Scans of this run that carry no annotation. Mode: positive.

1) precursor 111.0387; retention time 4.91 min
strong (>30%): 107.0277 100.1313 99.0133 97.0266 97.0090 96.0092 91.0245 88.0217 87.0025
medium (5-30%): 106.0325

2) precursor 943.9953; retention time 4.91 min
strong (>30%): 943.9895
medium (5-30%): 865.9621 857.2325 821.5309 819.0370 798.4138 660.8210 589.3430 583.8734 543.2881 541.8110 521.0609 446.2677 430.1962 354.2295 188.0565 141.0718 132.9951

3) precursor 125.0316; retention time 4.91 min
strong (>30%): 125.0310 93.0212

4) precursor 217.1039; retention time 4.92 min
strong (>30%): 217.1044 181.0834 178.1208 133.9229
medium (5-30%): 127.1145

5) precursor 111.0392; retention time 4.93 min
strong (>30%): 99.0163 98.9236 97.0264 97.0129 96.0091 88.0226 87.0035 79.0154 77.9999
medium (5-30%): 99.8690

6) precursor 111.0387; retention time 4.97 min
strong (>30%): 109.0445 106.0183 100.0419 99.0143 98.0122 97.0268 96.0071 92.0898 88.0225 87.0034 79.0163 77.9964
medium (5-30%): 108.8474 103.9934 91.9487 87.0387

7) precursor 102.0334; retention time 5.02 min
strong (>30%): 97.0265 88.0226 79.0187
medium (5-30%): 89.0232 84.9591

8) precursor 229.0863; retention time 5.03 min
strong (>30%): 211.9315 207.1317 198.1304 167.8412 151.0384
medium (5-30%): 206.9514 181.9378 180.0202 123.0878 105.0583 105.0379

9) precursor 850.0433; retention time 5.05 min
strong (>30%): 850.0386 847.9447 808.0002 807.5507 772.3742 623.6890 611.0833 606.8986 586.7877 575.6973 553.9088 488.2628 426.8832 342.8285 314.9835 220.1329 165.9458 125.0297

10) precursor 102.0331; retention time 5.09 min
strong (>30%): 88.0219
medium (5-30%): 97.0273 89.9165

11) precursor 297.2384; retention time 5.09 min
strong (>30%): 297.2359 109.1005 80.9470
medium (5-30%): 281.0960 275.2539 274.9242 264.1703 257.2500 179.0081

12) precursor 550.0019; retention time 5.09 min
strong (>30%): 531.5150 527.5065 526.9891 449.9923 447.8862 447.3311 445.3822 431.9547 402.9300 367.0957 331.1114 301.0151 282.1335 280.8727 250.9219 248.9168 181.0514 175.0407

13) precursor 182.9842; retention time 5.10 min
strong (>30%): 174.9276 165.1683 162.0053 160.0753 159.9695 149.0394 143.9935 141.9574 140.0537 131.9701 125.0609 118.9980 115.9749 97.9690
medium (5-30%): 139.8750 107.9449

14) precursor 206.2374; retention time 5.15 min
strong (>30%): 206.2360 186.9977 156.1981

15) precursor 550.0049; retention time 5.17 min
strong (>30%): 548.0482 545.9606 531.9905 531.5001 528.0180 527.4924 526.9930 519.4962 519.0119 507.2272 358.9333 246.9254 197.0518 196.0373 144.0770 133.9713 115.9580 113.9605

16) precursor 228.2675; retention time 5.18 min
strong (>30%): 228.2688
medium (5-30%): 187.9637 181.9806 174.0792 153.1322 151.0402 109.0962 105.0338

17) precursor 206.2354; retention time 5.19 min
strong (>30%): 206.2332 187.9861 177.0187 149.1291

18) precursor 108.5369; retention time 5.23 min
strong (>30%): 107.0195 99.0125 97.0246 96.0071 90.9467 89.9598 87.0044

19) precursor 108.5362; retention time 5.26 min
strong (>30%): 100.1134 97.9924 87.0025
medium (5-30%): 101.9498

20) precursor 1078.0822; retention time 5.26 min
strong (>30%): 157.0833
medium (5-30%): 1049.2419 964.1407 909.5178 842.5352 809.3428 733.1989 718.0548 683.3056 591.0237 561.7595 546.9595 468.8419 249.1991 160.0652 158.0842 155.1017 154.0932

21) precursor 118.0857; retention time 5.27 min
strong (>30%): 118.0858
medium (5-30%): 97.0285

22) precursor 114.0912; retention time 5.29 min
strong (>30%): 114.0928
medium (5-30%): 92.0458

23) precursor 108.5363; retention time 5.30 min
strong (>30%): 98.5107
medium (5-30%): 97.5148 89.9636 87.0071

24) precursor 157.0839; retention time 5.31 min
strong (>30%): 157.0827 131.6984
medium (5-30%): 142.6227 118.1991

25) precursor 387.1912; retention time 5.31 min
strong (>30%): 387.1948 331.1298 175.0134
medium (5-30%): 385.2938 385.2086 334.1824 333.1376 332.1470 316.1172 314.1199 313.2396 275.0646 248.8603 233.8979 231.0759 159.0357 159.0031 101.0885

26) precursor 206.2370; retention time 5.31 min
strong (>30%): 206.2388 184.2080 183.1088 178.1288 165.0303 135.9621 115.0753 109.0652
medium (5-30%): 189.9506 160.0653

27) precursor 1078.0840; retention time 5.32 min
strong (>30%): 157.0841
medium (5-30%): 1026.3091 962.9993 895.8820 878.5678 812.6774 765.9404 746.6855 698.4169 648.1321 595.5609 593.7333 431.8637 350.1592 224.1418 158.0844 154.0952 102.9983

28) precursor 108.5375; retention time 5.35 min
strong (>30%): 98.5108 87.0015
medium (5-30%): 108.5384 106.5182 98.0200 97.5128 78.0016

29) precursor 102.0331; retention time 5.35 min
strong (>30%): 97.0287 88.0218 79.0161
medium (5-30%): 91.0283 84.9591
weak (<5%): 100.0279

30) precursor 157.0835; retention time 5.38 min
strong (>30%): 157.0824 139.1025 115.0156 95.9098
medium (5-30%): 149.0856 124.0507

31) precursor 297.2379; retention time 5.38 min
strong (>30%): 297.2399 279.8975 275.2612 262.2256 257.2454 254.0555 239.1289 223.0807 202.9359 111.1177 101.0366
medium (5-30%): 275.0825

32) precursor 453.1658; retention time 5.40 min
strong (>30%): 453.1650 398.0842 373.9529 250.9470 231.0124
medium (5-30%): 448.8164 345.8093 343.2227 317.8657 313.2044 298.0424 275.1450 272.9959 231.2028 209.8932
weak (<5%): 89.0701

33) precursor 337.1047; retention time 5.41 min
strong (>30%): 337.1084 294.2246 274.8780 114.0921
medium (5-30%): 321.2489 321.2061 315.1425 312.9160 296.0244 295.1938 291.9647 250.0283 245.0116 243.0149 212.9950 191.0262 157.0239 151.0924

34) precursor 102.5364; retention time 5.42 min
strong (>30%): 100.0299 98.0318 97.0251 88.0245 79.0180
medium (5-30%): 80.0232

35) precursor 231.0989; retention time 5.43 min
strong (>30%): 231.1028
medium (5-30%): 214.9142 206.1487 160.8182 131.9700 109.1005 106.0305
weak (<5%): 151.0508

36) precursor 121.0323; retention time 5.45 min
strong (>30%): 111.0424 102.0141 97.0254 88.0221
medium (5-30%): 108.9947

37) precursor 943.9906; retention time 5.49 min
strong (>30%): 943.9928 663.0150
medium (5-30%): 941.2780 914.0438 896.9352 851.8975 830.1287 823.0699 805.1235 789.6804 781.7452 739.0455 698.6374 594.3098 471.2253 384.1862 280.8926 249.1049

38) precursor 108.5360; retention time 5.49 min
strong (>30%): 98.5102 97.5128 89.5191 86.0049
medium (5-30%): 100.0955

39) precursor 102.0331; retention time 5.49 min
strong (>30%): 88.0229
medium (5-30%): 97.0286 89.0270 84.9591 79.0172

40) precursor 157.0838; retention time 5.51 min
strong (>30%): 157.0827 147.1355
weak (<5%): 97.0246

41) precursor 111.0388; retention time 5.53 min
strong (>30%): 109.0320 99.0144 97.0316 96.0106 86.9997
medium (5-30%): 98.8643 88.0226

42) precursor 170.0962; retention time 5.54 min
strong (>30%): 170.0974 155.9944 155.9720 151.9710 145.0284 142.0535
medium (5-30%): 114.1304

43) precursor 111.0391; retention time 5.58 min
strong (>30%): 100.0895 100.0359 100.0100 99.0136 97.0285 96.0101 87.0024 79.0144 77.9998

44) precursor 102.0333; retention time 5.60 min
strong (>30%): 97.0284 88.0231
medium (5-30%): 91.0282 87.8938 79.0179
weak (<5%): 92.8908

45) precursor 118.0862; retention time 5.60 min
strong (>30%): 118.0860
medium (5-30%): 109.8805

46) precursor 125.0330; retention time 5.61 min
strong (>30%): 100.0258 82.0453

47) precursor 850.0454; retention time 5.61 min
strong (>30%): 850.0438 807.9930 580.0076 327.9822
medium (5-30%): 847.9387 817.4670 811.9742 783.0349 725.7780 666.1409 593.0162 563.0556 558.7993 480.0261 336.9899 317.9257 290.0010 265.1241

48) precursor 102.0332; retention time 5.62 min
strong (>30%): 98.0279 97.0290 88.0228 87.9293 79.0185

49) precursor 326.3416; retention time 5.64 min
strong (>30%): 326.3417
medium (5-30%): 306.9315 302.9185 302.8770 285.2743 275.2406 267.1090 228.1148 174.1738 167.0412 145.9707

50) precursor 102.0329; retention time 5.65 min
strong (>30%): 97.0297 88.0237 79.0197
medium (5-30%): 99.0837 87.0387

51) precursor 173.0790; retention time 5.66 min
strong (>30%): 173.0802 167.9494 153.9896 116.0005 115.9556 111.8629 90.9051
medium (5-30%): 95.0841

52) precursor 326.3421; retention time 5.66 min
strong (>30%): 326.3424
medium (5-30%): 324.2346 307.2101 300.9012 298.1557 285.3482 284.7944 260.8495 251.9432 198.1248 172.9481 158.9655 117.0908 89.0608
weak (<5%): 311.6829 285.3012

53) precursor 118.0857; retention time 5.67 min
strong (>30%): 118.0882
medium (5-30%): 113.9668 107.2870 84.8785

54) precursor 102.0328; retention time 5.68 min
strong (>30%): 99.5322 90.5239 88.0225
medium (5-30%): 92.2042 91.0264 81.5221

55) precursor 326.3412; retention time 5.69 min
strong (>30%): 326.3394
medium (5-30%): 324.3312 309.2204 302.8788 285.2794 266.9791 263.8795 240.1906 211.0324 196.0679 192.0110 190.9025 135.0434
weak (<5%): 305.7345

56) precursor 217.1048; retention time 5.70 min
strong (>30%): 217.1009 211.2028 200.0378 192.9902 192.9654 157.0862 125.0987 115.9556 80.9470
medium (5-30%): 213.7790

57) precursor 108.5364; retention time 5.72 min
strong (>30%): 98.0141 87.0164
medium (5-30%): 98.9216

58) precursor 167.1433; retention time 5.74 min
strong (>30%): 167.1408 162.0078 151.0142 149.1300 149.0831 143.9947 124.0824 123.1033 121.1087 111.9912 107.0874 107.0491 97.0629 84.9756 84.9555 84.0910
medium (5-30%): 98.9532 81.0669

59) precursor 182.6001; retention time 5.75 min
strong (>30%): 167.1389 167.0310 159.9710 156.1359 153.9502 149.0467 142.0606 140.0773 113.9669 97.9669
medium (5-30%): 161.8965 140.9563

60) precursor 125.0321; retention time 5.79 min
strong (>30%): 125.0301 107.9490 103.5255

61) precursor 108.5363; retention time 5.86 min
strong (>30%): 104.0278 99.9444 99.0145 98.0130 96.0110 87.0043

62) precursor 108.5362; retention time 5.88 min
strong (>30%): 98.5126 98.0141 87.0016
medium (5-30%): 99.9584 99.7458 98.5304 87.3673

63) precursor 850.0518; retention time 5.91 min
strong (>30%): 809.3655 808.3365 807.9968 776.0364 760.7829 734.6046 705.0839 540.7982 508.9523 416.7619 384.1590 326.9284 227.9256 192.8687 178.0969
medium (5-30%): 694.0054 423.0802 253.9857

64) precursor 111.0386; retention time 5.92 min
strong (>30%): 109.0174 102.0332 100.0319 97.0269 96.0097 88.0244 87.0053 79.0162
medium (5-30%): 90.9430

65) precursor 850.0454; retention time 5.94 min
strong (>30%): 850.0498 807.9943 395.1935 342.9093
medium (5-30%): 818.9680 789.2608 735.2882 664.4076 543.1949 511.2461 449.9579 431.9583 420.7523 382.8311 359.9430 272.8708 245.9364 210.9224

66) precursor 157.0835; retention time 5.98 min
strong (>30%): 157.0829 139.1095 121.9634 111.0255 105.0217

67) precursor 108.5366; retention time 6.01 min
strong (>30%): 98.5123 97.5135
medium (5-30%): 100.0917 99.3512 98.5838 87.0054

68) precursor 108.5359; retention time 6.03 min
strong (>30%): 98.5125 97.5141 89.5550

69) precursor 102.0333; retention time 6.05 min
strong (>30%): 97.0305 92.0382 84.9609 79.0181

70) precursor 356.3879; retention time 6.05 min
strong (>30%): 356.3882
medium (5-30%): 347.2044 341.2404 339.2383 331.2958 331.1258 323.0543 312.8913 291.9137 288.9257 285.1702 179.0161 158.0070 147.1138 77.0058

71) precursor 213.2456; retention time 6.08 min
strong (>30%): 200.1194 191.0152 173.1521 131.9289 125.0631 121.0999

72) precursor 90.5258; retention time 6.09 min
strong (>30%): 88.0219 79.0180
medium (5-30%): 88.5250

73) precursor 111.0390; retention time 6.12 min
strong (>30%): 111.0402 99.0147 98.0279 97.0258 96.0134 88.0225 87.0034
medium (5-30%): 108.9261 94.9368

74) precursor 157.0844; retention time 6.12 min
strong (>30%): 157.0844 119.9628 102.9680

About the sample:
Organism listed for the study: Homo sapiens
Mass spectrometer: maXis
Preparation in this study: Products extracted in 50:50 ethanol/water, dried, resuspended with internal standards (fluconazole, amitriptyline); UPLC C18 column, maXis Q-TOF, positive ESI, data-dependent MS/MS, m/z 80-2000.
Method: UPLC-Q-TOF maXis positive mode
Material: personal beauty product
Data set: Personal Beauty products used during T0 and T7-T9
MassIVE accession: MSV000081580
